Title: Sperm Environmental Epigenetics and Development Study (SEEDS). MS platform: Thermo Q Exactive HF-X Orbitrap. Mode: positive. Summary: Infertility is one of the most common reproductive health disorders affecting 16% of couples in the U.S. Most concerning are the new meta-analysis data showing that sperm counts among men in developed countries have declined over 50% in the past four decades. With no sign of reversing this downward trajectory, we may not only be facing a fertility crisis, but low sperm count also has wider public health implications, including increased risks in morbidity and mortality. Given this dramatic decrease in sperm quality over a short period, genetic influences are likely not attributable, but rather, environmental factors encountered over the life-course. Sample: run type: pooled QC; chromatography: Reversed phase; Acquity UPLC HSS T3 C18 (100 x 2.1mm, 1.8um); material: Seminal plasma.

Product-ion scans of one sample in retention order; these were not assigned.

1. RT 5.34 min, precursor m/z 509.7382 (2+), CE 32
top [>50%]: m/z 84.0445; 84.0811; 110.0713; 129.1023
high [15-50%]: m/z 72.0808; 86.0963; 102.0547; 130.0495; 136.0767; 240.1355; 355.1604; 509.7443; 583.7448
mid [4-15%]: m/z 259.0920; 504.7313; 584.2570; 598.9474; 599.2725

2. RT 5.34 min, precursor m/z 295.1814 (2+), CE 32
top [>50%]: m/z 74.0601; 84.0445; 129.1024
high [15-50%]: m/z 56.0498; 72.0810; 84.0808; 86.0965; 118.0864; 203.1029; 240.1345; 295.1809; 359.2706; 371.2299; 488.3076
mid [4-15%]: m/z 258.1446; 272.1775; 286.1782; 353.2200

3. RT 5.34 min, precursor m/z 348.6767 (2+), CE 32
top [>50%]: m/z 70.0653; 120.0809; 348.6772
high [15-50%]: m/z 84.0808; 110.0713; 204.1342; 219.6273; 231.1133; 235.1188; 341.1937
mid [4-15%]: m/z 129.1027; 166.0621; 186.0913; 195.0862; 207.1252; 261.0588; 420.2376; 438.2435

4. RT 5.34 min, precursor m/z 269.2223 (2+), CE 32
top [>50%]: m/z 84.0808; 112.1127; 119.5991; 128.1125; 260.2144; 260.7106; 269.2231
high [15-50%]: m/z 58.0657; 72.0445; 81.0698; 98.0969; 110.0961; 115.1228; 121.1020; 129.1393; 229.2405; 251.2061; 251.7055

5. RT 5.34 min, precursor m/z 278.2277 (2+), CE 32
top [>50%]: m/z 84.0804; 112.1111; 116.0707; 128.1127; 129.1387; 136.0757; 205.9864; 260.2173
high [15-50%]: m/z 72.0441; 98.0970; 103.1223; 119.5994; 149.0221; 209.8869; 251.2089; 251.7052; 261.8935; 269.2219

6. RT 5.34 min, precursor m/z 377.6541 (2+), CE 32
top [>50%]: m/z 70.0653; 363.6565
high [15-50%]: m/z 74.0061; 86.0965; 110.0714; 155.1183; 187.0899; 235.1198; 270.6150; 286.0978; 364.1597
mid [4-15%]: m/z 166.0618; 269.6082; 271.1170; 286.6000; 298.6021; 315.1327; 540.2222

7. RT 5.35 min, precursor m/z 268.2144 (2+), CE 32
top [>50%]: m/z 268.2159
high [15-50%]: m/z 58.0657; 84.0810; 112.1124; 209.6563; 250.6958; 259.7018
mid [4-15%]: m/z 72.0816; 81.0703; 110.0712; 116.9536; 129.1400; 136.0631; 197.4609; 235.1474; 251.2011; 259.2031; 485.1946

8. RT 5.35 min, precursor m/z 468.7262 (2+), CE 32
top [>50%]: m/z 70.0654; 84.0446; 86.0969; 110.0718; 129.1023
high [15-50%]: m/z 72.0811; 84.0808; 101.0712; 120.0812; 136.0763; 502.7520; 601.9667
mid [4-15%]: m/z 147.0776; 201.1257; 208.8812; 235.1189; 280.9399; 559.2973

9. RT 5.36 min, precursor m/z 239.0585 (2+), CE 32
top [>50%]: m/z 225.0417
high [15-50%]: m/z 227.0219; 241.0377
mid [4-15%]: m/z 76.0383; 81.0688; 84.9590; 89.0585; 99.0796; 131.1160; 194.9597; 206.9572; 207.0285; 209.0115; 209.0622; 211.0255; 224.9220; 224.9635; 302.7658

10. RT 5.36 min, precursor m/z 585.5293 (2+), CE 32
top [>50%]: m/z 86.0965; 110.0717; 129.1021
high [15-50%]: m/z 84.0445; 84.0808; 101.0711; 105.0663; 136.0754; 156.0776; 185.1657; 216.0965; 673.3199; 673.5792; 709.3648; 709.6940
mid [4-15%]: m/z 102.0555; 195.0853; 703.3423

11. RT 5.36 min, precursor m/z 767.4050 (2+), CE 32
top [>50%]: m/z 110.0715; 129.1024
high [15-50%]: m/z 126.0561; 130.0499; 138.0563; 195.0846; 754.7116; 760.7250; 761.0511; 761.3668
mid [4-15%]: m/z 136.0757; 140.0716; 144.0670; 204.0847; 225.0991; 758.8518

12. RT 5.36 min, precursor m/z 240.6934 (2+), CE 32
top [>50%]: m/z 227.0210; 229.0002
high [15-50%]: m/z 72.0808; 81.0699; 84.0816; 86.0964; 99.0799; 129.1024; 210.9900; 211.0300; 214.1687; 223.1757; 226.0482; 243.0194; 259.0451
mid [4-15%]: m/z 160.9002; 192.9819; 199.9259

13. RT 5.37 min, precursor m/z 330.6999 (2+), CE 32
top [>50%]: m/z 72.0809; 74.0601; 84.0445; 90.0552; 129.1024; 272.1785
high [15-50%]: m/z 56.0499; 84.0808; 86.0964; 203.1032; 231.0982; 240.1333; 263.1726; 272.6814; 330.7005; 430.3032; 472.2797
mid [4-15%]: m/z 140.0714

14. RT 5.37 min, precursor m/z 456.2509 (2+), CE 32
top [>50%]: m/z 110.0714; 201.1235; 456.2510
high [15-50%]: m/z 86.0965
mid [4-15%]: m/z 84.0808; 87.0553; 88.0395; 129.1024; 141.1023; 156.1018; 183.1132; 229.1182; 248.1580; 266.1609; 385.2198; 447.2458; 447.7442; 683.3839

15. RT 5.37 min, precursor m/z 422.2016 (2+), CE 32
top [>50%]: m/z 70.0652; 182.0813
high [15-50%]: m/z 87.0553; 88.0397; 136.0758; 165.0547; 229.1535; 615.2466
mid [4-15%]: m/z 84.0444; 84.0811; 86.0962; 110.0714; 129.1031; 184.0726; 422.2063; 581.1942; 598.2172; 614.3333

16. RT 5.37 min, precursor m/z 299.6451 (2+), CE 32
top [>50%]: m/z 110.0714; 281.0506
high [15-50%]: m/z 86.0960; 116.0700; 251.1481; 282.0528; 283.0381; 285.0255; 302.0613
mid [4-15%]: m/z 70.0650; 74.0598; 118.0495; 234.1232; 235.1181; 253.1285; 265.0193; 267.0114; 284.0383

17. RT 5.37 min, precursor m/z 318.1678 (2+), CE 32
top [>50%]: m/z 295.1654; 318.1674
high [15-50%]: m/z 85.0292; 110.0715; 203.6291; 286.1623; 295.6684
mid [4-15%]: m/z 51.2033; 84.0452; 130.0503; 156.0769; 218.8694; 220.8882; 286.6562; 309.1610; 345.6061

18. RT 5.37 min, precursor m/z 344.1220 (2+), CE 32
top [>50%]: m/z 70.0289; 110.0716; 130.0657; 159.0922; 188.0708; 253.0934
high [15-50%]: m/z 74.0237; 88.0393; 225.1000; 312.1147; 321.1183; 344.1201; 368.1192; 483.1455; 572.2070
mid [4-15%]: m/z 146.0601; 236.0697; 263.6073

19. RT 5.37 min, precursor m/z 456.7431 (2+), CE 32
top [>50%]: m/z 110.0715; 201.1236
high [15-50%]: m/z 86.0965
mid [4-15%]: m/z 84.0808; 87.0554; 88.0395; 129.1024; 141.1025; 156.1021; 183.1135; 202.1266; 229.1183; 248.1584; 251.1504; 266.1613; 385.2189; 447.7417; 683.3849

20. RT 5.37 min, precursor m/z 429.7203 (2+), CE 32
top [>50%]: m/z 84.0809; 129.1025; 429.7235
high [15-50%]: m/z 72.0805; 74.0598; 84.0443; 86.0966; 88.0393; 110.0715; 242.1862; 259.1738; 341.2558; 424.5634; 470.2413
mid [4-15%]: m/z 70.0289; 133.0603; 181.0611; 201.1249

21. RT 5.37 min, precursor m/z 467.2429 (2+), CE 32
top [>50%]: m/z 467.2389
high [15-50%]: m/z 84.0808; 86.0964; 110.0715; 129.1026; 136.0760; 201.1236; 229.1185; 251.1028; 364.1877; 407.7122
mid [4-15%]: m/z 72.0811; 239.1022; 279.0962; 354.1316; 408.2082; 458.2354; 686.3201

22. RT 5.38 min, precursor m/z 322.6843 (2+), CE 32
top [>50%]: m/z 84.0813; 86.0965; 129.1022
high [15-50%]: m/z 74.0596; 84.0444; 88.0391; 110.0710; 190.0725; 201.1237; 218.8685; 300.1025; 308.9040; 347.1407
mid [4-15%]: m/z 141.1024; 211.1092; 240.1384; 258.8638; 309.6260

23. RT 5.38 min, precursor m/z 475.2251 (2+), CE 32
top [>50%]: m/z 475.2222
high [15-50%]: m/z 84.0807; 110.0717; 129.1024; 301.6382; 358.1819; 415.6960; 416.1953; 453.2148
mid [4-15%]: m/z 72.0807; 86.0964; 244.6171; 293.1278; 358.6805; 395.7013; 444.2265; 466.2200; 466.7162

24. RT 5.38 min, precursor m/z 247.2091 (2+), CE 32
top [>50%]: m/z 183.1133; 229.1180; 238.6978
high [15-50%]: m/z 72.0812; 84.0444; 84.0813; 85.0285; 112.1128; 118.0867; 184.9111; 188.6518; 197.5921; 232.9266; 239.1973; 365.2763
mid [4-15%]: m/z 86.0317; 158.9289; 188.1007

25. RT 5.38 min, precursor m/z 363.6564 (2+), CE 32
top [>50%]: m/z 110.0717; 130.0653; 159.0932
high [15-50%]: m/z 62.3456; 70.0655; 84.0447; 84.0810; 86.0967; 105.0662; 129.1032; 156.0770; 166.0648; 181.0594; 188.0710; 235.1177; 354.0934; 354.5972; 465.0517

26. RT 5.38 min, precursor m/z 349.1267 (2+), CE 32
top [>50%]: m/z 327.6607
high [15-50%]: m/z 86.0971; 110.0718; 261.0630; 270.5907; 292.1400; 327.1297
mid [4-15%]: m/z 70.0656; 72.0807; 84.0804; 120.0809; 129.1032; 174.9717; 182.0821; 231.1126; 248.0818; 262.0798; 343.5304

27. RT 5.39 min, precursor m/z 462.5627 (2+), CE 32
top [>50%]: m/z 72.0810; 84.0445; 86.0966; 110.0714
high [15-50%]: m/z 70.0655; 84.0805; 101.0714; 102.0554; 129.1020; 130.0504; 136.0765; 147.0771; 185.1669; 201.1223; 437.2208; 437.5541; 582.0433
mid [4-15%]: m/z 83.0603

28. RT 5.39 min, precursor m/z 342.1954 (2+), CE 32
top [>50%]: m/z 110.0715; 342.1960
high [15-50%]: m/z 70.0289; 74.0597; 84.0809; 86.0965; 87.0554; 88.0393; 120.0648; 129.1024; 158.0929; 159.0760; 248.1576; 251.1506; 266.1631; 333.6835; 385.2197; 498.3014

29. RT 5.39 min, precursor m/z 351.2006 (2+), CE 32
top [>50%]: m/z 72.0809; 186.1238; 274.1875
high [15-50%]: m/z 127.0868; 141.1020; 169.0971; 175.1191; 214.1185; 334.1740; 389.2130; 488.2823
mid [4-15%]: m/z 87.0557; 88.0400; 110.0720; 152.0716; 251.1404; 275.1913; 489.2857

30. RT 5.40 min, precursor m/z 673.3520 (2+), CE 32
top [>50%]: m/z 651.3575; 651.8579
high [15-50%]: m/z 129.1024; 131.0820; 673.3569
mid [4-15%]: m/z 101.0705; 110.0720; 130.0498; 147.0766; 185.1638; 186.1238; 214.1185; 234.1089; 242.1125; 490.2657; 636.3472; 642.3589; 642.8511

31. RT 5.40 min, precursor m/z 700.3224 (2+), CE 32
top [>50%]: m/z 138.0550
high [15-50%]: m/z 101.0709; 110.0717; 126.0551; 129.1027; 144.0657; 168.0655; 186.0768; 201.1241; 204.0865; 274.0924; 486.2678; 678.3317; 678.8328; 682.3446
mid [4-15%]: m/z 231.0982; 360.1382; 366.1402

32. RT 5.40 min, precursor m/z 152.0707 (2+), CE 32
top [>50%]: m/z 84.9597; 88.9527; 106.9639; 107.0492; 152.0718
high [15-50%]: m/z 72.9369; 91.9400; 104.9482; 104.9637; 105.9646; 110.0599; 111.0231; 125.0395; 134.0588
mid [4-15%]: m/z 73.9376; 90.9479; 97.0654; 139.0191

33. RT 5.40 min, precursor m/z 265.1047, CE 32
top [>50%]: m/z 120.0806; 185.0718
high [15-50%]: m/z 265.1039
mid [4-15%]: m/z 84.9612; 166.1986; 184.0601

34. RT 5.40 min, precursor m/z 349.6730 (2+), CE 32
top [>50%]: m/z 110.0715; 261.0606
high [15-50%]: m/z 58.2048; 66.3895; 83.0986; 84.0445; 84.0810; 102.0542; 129.1026; 172.6278; 302.8077; 340.7050; 341.1927; 343.5314; 343.8678; 644.6715

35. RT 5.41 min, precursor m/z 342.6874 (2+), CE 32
top [>50%]: m/z 86.0967; 101.0709; 110.0713; 167.0683; 227.0795
high [15-50%]: m/z 70.0288; 72.0807; 84.0442; 84.0811; 102.0540; 156.0262; 158.0902; 159.0767; 181.0740; 201.1259; 213.0883; 242.1484; 342.6873

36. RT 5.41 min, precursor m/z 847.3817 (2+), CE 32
top [>50%]: m/z 185.1652; 369.1443; 371.1368; 797.7167; 798.0488; 798.3868; 831.7318; 832.0585; 832.3934; 832.7329; 833.0674; 838.3798; 840.7344; 841.0666; 841.3990; 841.7338
high [15-50%]: m/z 397.1401; 399.1346

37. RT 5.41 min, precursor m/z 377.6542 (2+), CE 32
top [>50%]: m/z 70.0650; 84.0806; 110.0716; 129.1017
high [15-50%]: m/z 60.9264; 72.0806; 87.8721; 120.0825; 143.9628; 290.7138; 416.7665; 630.4062

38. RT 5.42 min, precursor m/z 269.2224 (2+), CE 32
top [>50%]: m/z 84.0799; 112.1119; 260.7085
high [15-50%]: m/z 58.0652; 81.0698; 251.1965; 251.7065; 269.2223; 302.7860

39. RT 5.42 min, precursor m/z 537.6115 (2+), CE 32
top [>50%]: m/z 84.0446; 86.0965; 110.0716
high [15-50%]: m/z 84.0809; 101.0708; 102.0552; 129.1025; 130.0502; 147.0772; 225.0960; 497.2560; 515.2620; 515.5113; 526.2684; 526.5184; 553.7714; 610.3204
mid [4-15%]: m/z 554.2694

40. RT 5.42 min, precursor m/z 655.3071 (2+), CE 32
top [>50%]: m/z 655.3079
high [15-50%]: m/z 110.0714
mid [4-15%]: m/z 120.0810; 129.1024; 166.0609; 207.1241; 235.1191; 319.1403; 465.2242; 493.2206; 526.2586; 550.7740; 564.7708; 565.2699; 573.7756; 646.3052; 646.8004; 817.3933

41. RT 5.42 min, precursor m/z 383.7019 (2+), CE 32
top [>50%]: m/z 84.0444; 110.0717
high [15-50%]: m/z 70.0287; 84.0806; 87.0552; 88.0393; 101.0709; 129.1020; 136.0395; 181.0620; 209.0550; 297.1815; 315.1982; 355.9332; 363.5005; 374.5443; 404.2143; 431.2703

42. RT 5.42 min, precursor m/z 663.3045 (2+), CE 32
top [>50%]: m/z 110.0715
high [15-50%]: m/z 129.1023; 176.1168; 185.1646; 572.7697; 654.3287
mid [4-15%]: m/z 101.0708; 102.0547; 207.1250; 209.0936; 226.1186; 235.1213; 319.1399; 465.2218; 493.2182; 653.8502; 654.8248; 771.1122

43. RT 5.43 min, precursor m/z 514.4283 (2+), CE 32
top [>50%]: m/z 72.0810; 84.0444; 86.0965; 110.0715
high [15-50%]: m/z 84.0813; 101.0714; 102.0552; 129.1024; 130.0505; 185.1649; 213.1619; 543.2651
mid [4-15%]: m/z 136.0765; 156.0770; 216.1281; 226.1197; 543.7642; 628.8208

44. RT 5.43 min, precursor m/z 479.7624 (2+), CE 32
top [>50%]: m/z 72.0808; 86.0965; 110.0712
high [15-50%]: m/z 70.0652; 84.0440; 84.0808; 102.0547; 112.1125; 129.1025; 129.1378; 130.0493; 147.0768; 203.1012; 242.1501; 406.2943; 470.2555; 601.3242; 657.8828

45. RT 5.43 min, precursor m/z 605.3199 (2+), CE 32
top [>50%]: m/z 605.3281
high [15-50%]: m/z 84.0444; 84.0810; 110.0716; 129.1024
mid [4-15%]: m/z 86.0963; 102.0553; 119.0822; 140.0710; 147.0766; 176.1178; 195.0781; 230.1135; 345.1371; 596.8122; 602.1055; 602.3091; 602.5132

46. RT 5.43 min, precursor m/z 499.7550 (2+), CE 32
top [>50%]: m/z 84.0446; 84.0807; 110.0716; 129.1024; 130.0500
high [15-50%]: m/z 70.0652; 72.0807; 86.0966; 88.0389; 101.0711; 102.0549; 147.0766; 176.1186; 185.1644; 209.0914; 226.1185; 494.2495; 494.5781

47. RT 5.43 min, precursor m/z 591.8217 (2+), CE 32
top [>50%]: m/z 86.0965; 110.0715
high [15-50%]: m/z 84.0445; 84.0810; 102.0549; 129.1023; 130.0501; 147.0768; 583.2952; 587.5502; 683.3011; 708.3505; 745.0376; 745.3653; 745.7011; 751.0366; 751.3712; 751.7054

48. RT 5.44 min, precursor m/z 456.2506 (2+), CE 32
top [>50%]: m/z 86.0970; 110.0719; 201.1231; 456.2480
high [15-50%]: m/z 70.0651; 72.0809; 84.0440; 84.0802; 129.1024
mid [4-15%]: m/z 69.0848; 85.2120; 102.0547; 136.0733; 185.1657; 568.2423

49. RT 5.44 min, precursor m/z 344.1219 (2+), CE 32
top [>50%]: m/z 70.0291; 110.0712; 130.0656; 159.0926; 216.6728
high [15-50%]: m/z 72.9368; 86.0968; 103.0443; 188.0702; 266.1810; 302.7870; 394.8984

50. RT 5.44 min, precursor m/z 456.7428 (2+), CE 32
top [>50%]: m/z 72.0809; 86.0965; 110.0712; 201.1243
high [15-50%]: m/z 70.0653; 84.0444; 84.0807; 120.0810; 129.1024; 195.0881; 324.1469; 342.1562; 456.7424; 683.3801
mid [4-15%]: m/z 113.9647; 116.0714; 204.2324; 684.3485

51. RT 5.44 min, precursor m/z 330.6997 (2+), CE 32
top [>50%]: m/z 106.0497
high [15-50%]: m/z 72.0806; 84.0448; 84.0811; 86.0968; 91.2010; 98.9838; 100.2664; 116.0705; 135.4081; 187.1437; 197.1262; 312.1581
mid [4-15%]: m/z 96.9348

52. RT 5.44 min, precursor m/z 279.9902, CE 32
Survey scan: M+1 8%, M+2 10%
top [>50%]: m/z 105.0337
high [15-50%]: m/z 85.0285
mid [4-15%]: m/z 279.9925

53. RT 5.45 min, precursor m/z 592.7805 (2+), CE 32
top [>50%]: m/z 110.0716; 187.1080; 592.7836
high [15-50%]: m/z 86.0965; 215.1029
mid [4-15%]: m/z 84.0445; 84.0807; 129.1023; 142.0863; 243.1044; 486.2597; 540.2590; 583.7772; 584.2743; 751.3736; 751.7087; 756.3666; 942.4597

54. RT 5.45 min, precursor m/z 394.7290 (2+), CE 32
top [>50%]: m/z 72.0809; 129.1024; 385.7237
high [15-50%]: m/z 84.0445; 84.0810; 86.0965; 90.0551; 187.1084; 240.1342; 327.2027; 386.2243; 583.3092
mid [4-15%]: m/z 110.0716; 140.0703; 184.1084; 189.1243; 282.6617; 327.7020

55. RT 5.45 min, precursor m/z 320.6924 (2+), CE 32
top [>50%]: m/z 188.0710
high [15-50%]: m/z 84.0808; 130.0655; 143.0455; 205.0975; 274.1195; 290.1840; 302.1121
mid [4-15%]: m/z 88.0392; 116.0710; 132.0811; 146.0607; 159.0918; 243.0757; 244.0438; 285.0881; 290.6853; 298.6999

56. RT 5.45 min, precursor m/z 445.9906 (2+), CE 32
top [>50%]: m/z 72.0812; 86.0962; 110.0715; 523.5982
high [15-50%]: m/z 84.0439; 84.0808; 120.0812; 129.1027; 130.0495; 185.1660; 216.1433; 302.7833; 379.1971; 517.9205; 523.9290
mid [4-15%]: m/z 70.0938; 417.7233; 499.9210

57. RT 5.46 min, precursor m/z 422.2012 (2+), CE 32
top [>50%]: m/z 70.0653
high [15-50%]: m/z 88.0395; 229.1548; 615.2501
mid [4-15%]: m/z 84.0444; 86.0963; 110.0717; 112.0879; 182.0831; 185.0564; 230.0779; 399.1983; 501.2056; 581.1952; 587.2510; 598.2196; 614.3240; 616.2441

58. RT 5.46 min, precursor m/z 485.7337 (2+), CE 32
top [>50%]: m/z 110.0714; 485.7338
high [15-50%]: m/z 72.0809; 84.0807; 86.0963; 129.1032; 378.6849; 419.2126; 433.2115
mid [4-15%]: m/z 70.0653; 84.0447; 156.0775; 201.1230; 239.1499; 266.1625; 369.6840; 379.1861; 476.7321

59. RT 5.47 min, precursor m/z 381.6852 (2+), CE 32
top [>50%]: m/z 110.0716; 202.0481
high [15-50%]: m/z 72.0805; 73.6877; 84.0813; 86.0958; 131.1095; 156.0767; 216.3367; 302.8131

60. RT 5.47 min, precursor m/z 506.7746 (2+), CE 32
top [>50%]: m/z 110.0715; 201.1235; 506.7752
high [15-50%]: m/z 86.0965; 129.1026; 229.1183; 266.1612
mid [4-15%]: m/z 87.0554; 88.0394; 120.0659; 141.1023; 183.1131; 343.1600; 349.2071; 392.7194; 447.2448; 486.2674; 497.7696
